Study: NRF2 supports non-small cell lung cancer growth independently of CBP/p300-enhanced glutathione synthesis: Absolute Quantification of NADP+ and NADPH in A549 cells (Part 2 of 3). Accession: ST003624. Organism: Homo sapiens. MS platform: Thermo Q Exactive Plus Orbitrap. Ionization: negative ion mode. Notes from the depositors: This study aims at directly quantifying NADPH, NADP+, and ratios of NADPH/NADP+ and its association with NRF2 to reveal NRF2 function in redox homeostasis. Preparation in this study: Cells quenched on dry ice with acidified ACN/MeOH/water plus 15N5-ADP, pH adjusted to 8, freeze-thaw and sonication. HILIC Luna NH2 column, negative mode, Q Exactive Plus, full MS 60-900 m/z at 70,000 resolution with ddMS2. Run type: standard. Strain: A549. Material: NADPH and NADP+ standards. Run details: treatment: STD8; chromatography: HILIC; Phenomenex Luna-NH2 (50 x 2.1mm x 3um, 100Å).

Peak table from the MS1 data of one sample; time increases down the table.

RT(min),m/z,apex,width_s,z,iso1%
0.68,327.181,8.0e4,2,-,-
0.68,149.987,7.9e4,1,-,-
0.68,162.983,7.0e4,2,-,-
0.68,464.015,6.5e4,11,-,-
0.68,259.119,6.4e4,2,-,-
0.68,215.165,6.4e4,2,-,-
0.68,229.145,5.4e4,2,-,-
0.68,267.160,5.1e4,2,-,-
0.68,325.165,5.1e4,2,-,-
0.68,265.181,4.8e4,1,-,-
0.68,168.016,4.3e4,5,-,-
0.68,228.161,4.0e4,3,-,-
0.68,231.030,3.3e4,2,-,-
0.68,255.066,9.5e5,2,1,13
0.68,98.949,6.2e5,2,-,-
0.68,121.030,4.5e5,4,1,10
0.68,286.081,4.5e5,2,-,-
0.68,96.960,4.4e5,2,-,-
0.68,164.003,3.9e5,2,-,-
0.68,211.098,2.7e5,2,-,-
0.68,107.025,2.1e5,2,-,-
0.68,100.946,2.0e5,2,-,-
0.68,143.108,1.8e5,2,-,-
0.68,214.051,1.7e5,2,-,-
0.68,256.996,1.6e5,13,-,-
0.68,160.008,1.6e5,2,-,-
0.68,194.989,1.5e5,1,-,-
0.68,149.969,1.4e5,2,-,-
0.68,185.118,1.2e5,2,-,-
0.68,213.016,9.5e4,1,-,-
0.68,317.212,7.6e4,2,-,-
0.68,220.011,7.0e4,7,-,-
0.68,149.024,6.3e4,3,-,-
0.68,199.098,6.2e4,3,-,-
0.68,187.134,6.2e4,2,-,-
0.68,235.061,6.0e4,3,-,-
0.68,169.087,5.9e4,3,-,-
0.68,162.023,5.9e4,2,-,-
0.68,163.040,5.7e4,4,-,-
0.68,331.192,5.6e4,2,-,-
0.68,169.977,5.5e4,6,-,-
0.68,84.951,5.4e4,8,-,-
0.68,227.093,5.2e4,3,-,-
0.68,480.957,5.2e4,3,-,-
0.68,136.969,4.6e4,1,-,-
0.68,159.103,4.5e4,3,-,-
0.68,237.150,4.4e4,6,-,-
0.68,87.045,3.8e4,16,-,-
0.68,131.037,3.7e4,2,-,-
0.69,156.991,1.3e6,5,1,5
0.69,80.965,3.9e5,2,-,-
0.69,242.176,2.8e5,2,-,-
0.69,249.970,2.8e5,2,-,-
0.69,199.007,2.0e5,2,-,-
0.69,94.030,1.4e5,2,-,-
0.69,207.030,1.3e5,2,-,-
0.69,62.245,1.1e5,1,-,-
0.69,136.992,1.1e5,3,-,-
0.69,86.000,1.1e5,2,-,-
0.69,182.010,8.3e4,2,-,-
0.69,215.093,8.2e4,2,-,-
0.69,197.082,7.9e4,2,-,-
0.69,138.020,7.7e4,4,-,-
0.69,151.948,7.4e4,1,-,-
0.69,181.014,7.1e4,2,-,-
0.69,227.129,7.0e4,2,-,-
0.69,149.061,6.6e4,3,-,-
0.69,185.082,6.6e4,2,-,-
0.69,195.030,6.5e4,4,-,-
0.69,335.223,6.5e4,2,-,-
0.69,101.061,6.4e4,8,-,-
0.69,485.313,6.1e4,5,-,-
0.69,142.975,6.0e4,5,-,-
0.69,173.118,5.5e4,2,-,-
0.69,247.061,5.5e4,2,-,-
0.69,205.014,5.2e4,3,-,-
0.69,578.992,4.8e4,4,-,-
0.69,225.113,4.7e4,3,-,-
0.69,115.077,4.4e4,3,-,-
0.69,119.062,3.7e4,6,-,-
0.69,456.996,1.2e6,6,1,14
0.69,332.982,2.3e5,3,-,-
0.69,314.980,1.9e5,4,-,-
0.69,414.985,1.7e5,4,-,-
0.69,496.988,1.7e5,7,-,-
0.69,165.020,1.5e5,3,-,-
0.69,129.056,1.5e5,5,-,-
0.69,199.988,1.5e5,6,-,-
0.69,171.103,1.3e5,3,-,-
0.69,193.014,1.2e5,3,-,-
0.69,219.030,8.6e4,2,-,-
0.69,193.050,8.6e4,3,-,-
0.69,191.035,8.2e4,4,-,-
0.69,396.983,7.7e4,4,-,-
0.69,93.035,7.1e4,4,-,-
0.69,238.994,7.0e4,5,-,-
0.69,233.045,6.9e4,2,-,-
0.69,205.051,6.8e4,3,-,-
0.69,183.103,6.2e4,2,-,-
0.69,173.013,5.9e4,4,-,-
